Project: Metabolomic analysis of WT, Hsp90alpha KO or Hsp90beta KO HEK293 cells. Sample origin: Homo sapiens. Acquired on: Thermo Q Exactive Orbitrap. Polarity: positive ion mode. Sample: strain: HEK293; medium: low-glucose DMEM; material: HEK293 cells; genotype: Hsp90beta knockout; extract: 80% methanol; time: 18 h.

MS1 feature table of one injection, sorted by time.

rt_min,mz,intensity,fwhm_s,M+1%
7.39,206.027,9.0e4,43,-
7.39,156.065,6.0e4,15,-
7.39,174.076,5.5e4,13,-
7.39,284.070,2.9e4,16,-
7.39,207.103,2.8e4,6,-
7.39,187.116,2.6e4,18,-
7.41,170.117,1.2e5,16,-
7.41,214.064,4.6e4,16,-
7.41,222.112,4.1e4,13,-
7.41,282.164,3.5e4,19,-
7.41,469.115,3.0e4,9,-
7.41,127.050,2.9e4,61,-
7.43,360.126,5.2e4,14,-
7.43,447.133,3.2e4,11,-
7.43,328.114,2.9e4,19,-
7.45,146.060,2.3e5,16,-
7.45,300.174,1.7e5,20,-
7.45,144.081,1.3e5,15,-
7.45,294.154,9.3e4,15,-
7.45,287.087,6.2e4,19,-
7.45,140.969,3.6e4,13,-
7.45,194.102,3.4e4,15,-
7.45,172.133,3.1e4,145,-
7.45,261.121,3.0e4,11,-
7.45,371.192,2.7e4,18,-
7.47,159.091,2.9e5,16,-
7.47,170.060,8.7e4,14,-
7.47,194.084,8.1e4,72,-
7.47,243.053,7.8e4,11,-
7.47,266.074,6.9e4,13,-
7.47,244.092,4.9e4,14,-
7.47,206.094,4.4e4,15,-
7.47,300.645,3.9e4,54,-
7.47,269.124,3.5e4,10,-
7.47,150.070,3.5e4,15,-
7.47,172.040,3.0e4,6,-
7.47,155.118,3.0e4,32,-
7.47,344.091,2.8e4,20,-
7.49,227.079,1.6e5,10,-
7.49,414.076,1.2e5,14,20
7.49,541.146,9.0e4,10,-
7.49,132.081,8.2e4,15,-
7.49,525.168,6.8e4,10,45
7.49,322.156,5.0e4,15,-
7.49,208.064,4.7e4,10,-
7.49,360.041,3.4e4,10,-
7.49,585.109,3.2e4,13,-
7.49,118.065,2.8e4,10,-
7.49,316.136,2.7e4,16,-
7.49,422.212,2.7e4,10,-
7.51,337.056,2.9e5,11,9
7.51,151.058,2.8e5,13,-
7.51,289.052,2.3e5,18,10
7.51,270.058,2.1e5,16,10
7.51,392.094,1.9e5,11,20
7.51,244.079,1.6e5,21,-
7.51,343.060,1.4e5,14,-
7.51,321.078,1.4e5,13,-
7.51,486.107,1.0e5,9,27
7.51,470.130,9.4e4,9,33
7.51,297.105,8.7e4,11,-
7.51,420.093,5.0e4,14,-
7.51,376.117,4.8e4,13,-
7.51,596.184,3.9e4,9,-
7.51,130.065,3.7e4,20,-
7.51,129.066,3.6e4,60,-
7.51,323.075,3.4e4,11,-
7.51,160.076,3.1e4,16,-
7.51,397.077,2.9e4,6,-
7.51,254.080,2.7e4,14,-
7.51,146.117,2.6e4,23,-
7.51,569.132,2.6e4,5,-
7.53,378.082,1.2e5,10,-
7.53,213.123,1.1e5,97,-
7.53,154.071,9.4e4,13,-
7.53,250.051,8.3e4,15,-
7.53,582.272,6.8e4,23,-
7.53,398.099,6.4e4,13,-
7.53,508.089,6.2e4,9,-
7.53,365.055,5.7e4,13,-
7.53,492.111,5.4e4,10,-
7.53,229.031,4.7e4,14,-
7.53,188.175,4.6e4,69,-
7.53,563.127,4.3e4,11,-
7.53,167.081,4.0e4,57,-
7.53,134.031,3.8e4,11,-
7.53,547.150,3.5e4,11,-
7.53,251.980,3.5e4,24,-
7.53,74.023,3.4e4,15,-
7.53,269.024,3.3e4,21,-
7.53,361.033,3.1e4,13,-
7.53,103.123,2.7e4,16,-
7.55,359.038,2.4e5,13,-
7.55,150.063,2.3e5,13,-
7.55,248.026,1.3e5,18,-
7.55,204.134,1.0e5,16,-
7.55,275.123,8.6e4,14,-
7.55,207.078,7.0e4,60,-
7.55,199.039,6.2e4,60,-
7.55,530.070,5.7e4,10,-
7.55,295.057,4.7e4,18,-
7.55,600.283,4.3e4,23,-
7.55,148.043,4.2e4,13,-
7.55,441.040,4.0e4,14,-
7.55,345.057,3.5e4,13,-
7.55,133.026,3.3e4,13,-
7.55,314.009,3.3e4,27,-
7.55,133.036,3.1e4,9,-
7.55,152.047,2.9e4,23,-
7.57,232.048,2.9e5,19,10
7.57,311.034,1.6e5,21,-
7.57,150.053,1.4e5,9,-
7.57,221.092,8.8e4,14,-
7.57,264.149,7.2e4,20,-
7.57,273.075,6.3e4,14,-
7.57,270.008,5.4e4,25,-
7.57,282.119,4.7e4,19,-
7.57,201.123,4.5e4,45,-
7.57,234.015,3.6e4,25,-
7.57,344.062,3.5e4,9,-
7.57,196.018,3.4e4,10,-
7.57,227.069,3.2e4,50,-
7.57,432.074,2.7e4,11,-
7.57,256.028,2.7e4,23,-
7.57,207.159,2.7e4,57,-
7.57,183.024,2.6e4,49,-
7.59,254.030,1.5e5,24,-
7.59,125.107,5.5e4,61,-
7.59,352.011,4.8e4,24,-
7.59,224.088,3.9e4,53,-
7.59,126.091,3.1e4,69,-
7.62,146.019,6.1e4,38,-
7.62,289.040,4.6e4,14,-
7.62,174.038,4.2e4,11,-
7.62,336.033,3.5e4,23,-
7.62,203.081,3.0e4,14,-
7.62,276.025,2.9e4,27,-
7.62,355.078,2.6e4,9,-
7.64,206.040,2.1e5,14,-
7.64,203.102,6.2e4,13,-
7.64,371.055,3.9e4,10,-
7.64,349.073,3.0e4,9,-
7.66,188.054,2.1e5,14,-
7.66,206.112,5.1e4,13,-
7.66,384.071,3.2e4,17,-
7.66,158.165,2.7e4,49,-
7.68,327.067,4.7e4,14,-
7.68,190.061,3.0e4,10,-
7.70,223.008,3.1e4,25,-
7.72,166.072,2.8e5,18,8
7.72,158.117,5.8e4,37,-
7.72,343.044,2.8e4,15,-
7.74,160.133,6.6e4,14,-
7.74,86.024,2.7e4,51,-
7.77,105.074,2.9e4,57,-
7.77,296.002,2.7e4,13,-
7.77,144.927,2.6e4,15,-
7.79,252.015,1.1e5,15,-
7.79,203.139,9.8e4,15,-
7.79,138.013,7.3e4,17,-
7.79,292.992,6.6e4,13,-
7.81,148.097,2.7e5,22,7
7.81,128.953,2.1e5,18,-
7.81,236.038,1.4e5,15,13
7.81,239.048,6.1e4,15,-
7.81,179.994,5.3e4,22,-
7.81,277.014,4.5e4,15,-
7.81,197.960,2.8e4,15,-
7.81,209.052,2.6e4,18,-
7.83,135.003,1.5e5,17,-
7.83,224.128,1.2e5,15,14
7.83,225.029,8.6e4,23,-
7.83,262.981,7.8e4,19,-
7.83,255.025,4.3e4,14,-
7.83,164.930,4.2e4,19,-
7.83,238.987,3.5e4,18,-
7.83,184.003,3.1e4,19,-
7.83,207.081,2.6e4,9,-
7.85,180.978,3.7e4,47,-
7.89,240.109,5.0e4,14,-
7.89,182.025,2.8e4,52,-
7.89,238.036,2.8e4,18,-
7.91,187.108,2.9e5,16,12
7.91,217.118,1.3e5,20,12
7.91,192.024,6.2e4,11,-
7.91,320.039,4.4e4,9,-
7.91,304.061,3.7e4,6,-
7.91,102.131,2.6e4,18,-
7.93,263.085,1.5e5,10,15
7.93,228.098,1.2e5,10,-
7.93,361.119,3.6e4,5,-
7.93,339.137,3.5e4,6,-
7.93,117.066,3.4e4,10,-
7.93,200.076,3.3e4,6,-
7.93,216.123,3.2e4,19,-
7.93,377.097,3.1e4,5,-
7.93,157.061,2.7e4,10,-
7.93,295.036,2.6e4,6,-
7.96,279.063,1.8e5,9,13
7.96,336.120,1.0e5,7,32
7.96,262.091,7.9e4,12,-
7.96,244.079,6.3e4,11,-
7.96,320.143,4.5e4,9,-
7.96,396.195,4.3e4,6,-
7.96,238.086,4.2e4,9,-
7.96,309.137,3.1e4,24,-
7.96,355.114,2.6e4,6,-
7.98,241.103,2.6e5,12,11
7.98,162.050,2.5e5,10,-
7.98,314.138,2.4e5,7,-
7.98,257.080,2.0e5,11,13
7.98,119.080,1.5e5,5,-
7.98,317.155,8.1e4,7,-
7.98,374.213,8.0e4,7,-
7.98,334.104,7.7e4,10,-
7.98,333.133,6.8e4,9,-
7.98,410.157,6.2e4,6,-
7.98,298.161,5.7e4,7,-
7.98,118.093,4.7e4,12,-
7.98,258.039,4.2e4,11,-
7.98,267.058,3.4e4,16,-
7.98,132.077,2.9e4,15,-
7.98,299.095,2.8e4,5,-
8.00,118.082,2.5e5,15,-
8.00,315.140,1.1e5,12,-
8.00,194.117,8.4e4,146,-
8.00,394.179,8.1e4,9,-
8.00,388.175,7.8e4,7,-
8.00,353.099,5.2e4,10,-
8.02,372.198,1.8e5,7,-
8.02,392.164,9.3e4,9,-
8.02,408.141,7.9e4,7,-
8.02,96.081,5.4e4,13,-
8.02,271.096,5.4e4,10,-
8.02,601.334,3.1e4,31,-
8.02,109.076,2.7e4,83,-
8.02,501.222,2.6e4,6,-
8.04,331.117,1.1e5,11,-
8.04,120.154,7.3e4,5,-
8.04,296.145,6.6e4,12,-
8.04,175.119,5.1e4,38,-
8.04,110.060,4.6e4,170,-
8.04,124.076,4.5e4,166,-
8.04,354.058,3.6e4,10,-
8.04,168.123,3.3e4,64,-
8.06,386.160,2.7e5,12,17
8.06,156.102,2.5e5,17,-
8.06,370.182,2.2e5,11,27
8.06,87.368,1.2e5,4,-
8.06,155.557,8.4e4,10,-
8.06,243.407,5.3e4,6,-
8.06,122.277,4.9e4,9,-
8.06,240.420,3.5e4,7,-
8.08,116.077,2.8e5,16,-
8.08,114.106,2.5e5,11,-
8.08,390.148,2.2e5,11,35
8.08,275.097,7.0e4,11,-
8.08,162.041,6.2e4,6,-
8.08,88.685,5.1e4,8,-
8.08,153.066,5.0e4,60,-
8.08,431.161,4.4e4,7,-
8.08,414.185,4.3e4,12,-
8.08,189.097,4.1e4,13,-
8.08,158.416,3.9e4,5,-
8.10,192.074,2.7e5,13,-
8.10,159.113,2.4e5,21,-
8.10,406.125,1.8e5,11,26
8.10,329.101,1.7e5,12,15
8.10,327.158,1.3e5,20,-
8.10,318.623,1.2e5,8,40
8.10,269.080,1.2e5,11,-
8.10,505.211,9.7e4,10,47
8.10,535.184,9.1e4,8,-
8.10,521.189,8.2e4,8,-
8.10,193.579,7.2e4,7,-
8.10,237.476,5.5e4,8,-
8.12,120.084,2.6e5,15,-
8.12,499.206,2.4e5,10,32
8.12,483.229,2.2e5,10,39
8.12,87.371,1.9e5,7,-
8.12,313.124,1.4e5,13,13
8.12,107.967,1.4e5,25,-
8.12,250.107,1.4e5,7,36
8.12,294.129,9.4e4,12,-
8.12,297.079,9.3e4,11,-
8.12,614.270,9.3e4,7,-
8.12,598.292,6.0e4,5,35
8.12,412.130,5.8e4,11,-
8.12,88.686,5.6e4,7,-
8.12,316.099,5.5e4,8,-
8.12,428.107,5.4e4,8,-
8.12,133.076,5.4e4,17,-
8.12,390.160,5.3e4,6,-
8.12,376.155,5.2e4,6,-
8.12,234.595,5.2e4,10,-
8.14,231.134,3.3e5,12,14
8.14,160.097,2.6e5,17,8
8.14,214.038,1.8e5,16,-
8.14,71.068,1.8e5,15,-
8.14,154.026,1.5e5,13,-
8.14,307.639,1.3e5,6,49
8.14,332.076,1.2e5,10,-
8.14,562.202,1.1e5,8,-
8.14,72.072,1.0e5,17,-
8.14,115.080,9.9e4,13,-
8.14,334.160,7.3e4,12,-
8.14,274.059,6.8e4,17,-
8.14,277.047,6.7e4,13,-
8.14,428.187,6.1e4,10,-
8.14,306.080,5.8e4,7,-
8.14,245.012,5.6e4,6,-
8.14,201.061,5.6e4,12,-
8.14,447.139,5.2e4,6,-
8.14,121.087,5.0e4,17,-
8.14,420.119,4.5e4,4,-
8.14,260.075,4.3e4,11,-
8.14,264.143,3.3e4,34,-
8.14,212.089,2.7e4,16,-
8.14,161.634,2.7e4,13,-
8.16,116.080,1.6e5,10,-
8.16,87.367,1.6e5,10,-
8.16,219.097,1.5e5,20,-
8.16,264.149,8.7e4,34,-
8.16,198.061,8.5e4,13,-
8.16,148.993,6.6e4,15,-
8.16,114.114,6.4e4,12,-
8.16,332.089,6.2e4,6,-
8.16,144.138,5.7e4,5,-
8.16,123.100,5.0e4,149,-
8.16,351.082,4.8e4,12,-
8.16,71.381,4.8e4,9,-
8.16,261.069,4.5e4,10,-
8.16,220.927,4.5e4,6,-
8.18,116.062,1.8e5,12,-
8.18,241.079,1.6e5,20,-
8.18,87.375,1.2e5,9,-
8.18,231.757,7.7e4,10,-
8.18,198.087,5.9e4,22,-
8.18,70.431,5.8e4,10,-
8.18,263.061,4.9e4,6,-
8.18,138.086,4.6e4,9,-
8.18,442.086,4.3e4,6,-
8.18,535.168,4.1e4,6,55
8.18,335.106,3.5e4,11,-
8.20,513.186,2.2e5,7,26
8.20,87.372,1.4e5,13,-
8.20,497.208,1.2e5,9,31
8.20,628.250,1.2e5,6,-
8.20,426.109,6.9e4,9,-
8.20,146.092,4.5e4,12,-
8.20,151.061,4.1e4,24,-
8.20,71.382,3.4e4,9,-
8.22,404.127,2.6e5,10,37
8.22,420.104,1.7e5,10,-
8.22,289.076,1.6e5,10,-
8.22,203.139,1.3e5,17,-
8.22,404.140,1.3e5,10,17
8.22,117.077,1.1e5,18,-
8.22,161.038,7.7e4,18,-
8.22,612.272,7.0e4,7,-
8.22,311.058,6.0e4,9,-
8.22,555.151,4.9e4,5,-
8.22,267.095,4.8e4,9,-
8.22,176.008,3.9e4,13,-
8.22,346.068,3.5e4,19,-
8.24,549.148,1.9e5,10,24
8.24,116.078,1.3e5,17,-
8.24,664.211,1.1e5,6,-
8.24,158.092,8.9e4,15,-
8.24,440.101,6.8e4,9,-
8.24,327.104,5.3e4,15,-
8.26,527.165,1.6e5,9,23
8.26,533.170,1.1e5,9,-
8.26,700.172,6.2e4,9,-
8.26,435.127,4.6e4,7,-
8.26,511.188,4.6e4,9,-
8.26,694.155,3.8e4,7,-
8.26,400.139,3.8e4,10,-
8.26,384.161,3.7e4,10,-
8.26,609.282,2.9e4,12,-
8.26,102.130,2.9e4,12,-
8.26,124.059,2.9e4,25,-
8.26,419.150,2.8e4,7,-
8.28,325.038,2.6e5,19,12
8.28,569.131,9.8e4,9,33
8.28,326.102,9.0e4,12,-
8.28,308.109,8.8e4,12,-
8.28,87.373,8.0e4,13,-
8.28,453.129,3.9e4,9,-
8.28,385.101,3.9e4,20,-
8.28,365.062,2.6e4,11,-
8.30,412.102,1.7e5,10,22
8.30,396.124,1.5e5,10,32
8.30,434.084,1.2e5,12,17
8.30,239.106,8.2e4,20,-
8.30,418.106,7.6e4,11,-
8.30,283.059,4.6e4,10,-
8.30,547.149,4.5e4,7,-
8.32,215.040,1.6e5,20,-
8.32,585.108,7.1e4,10,-
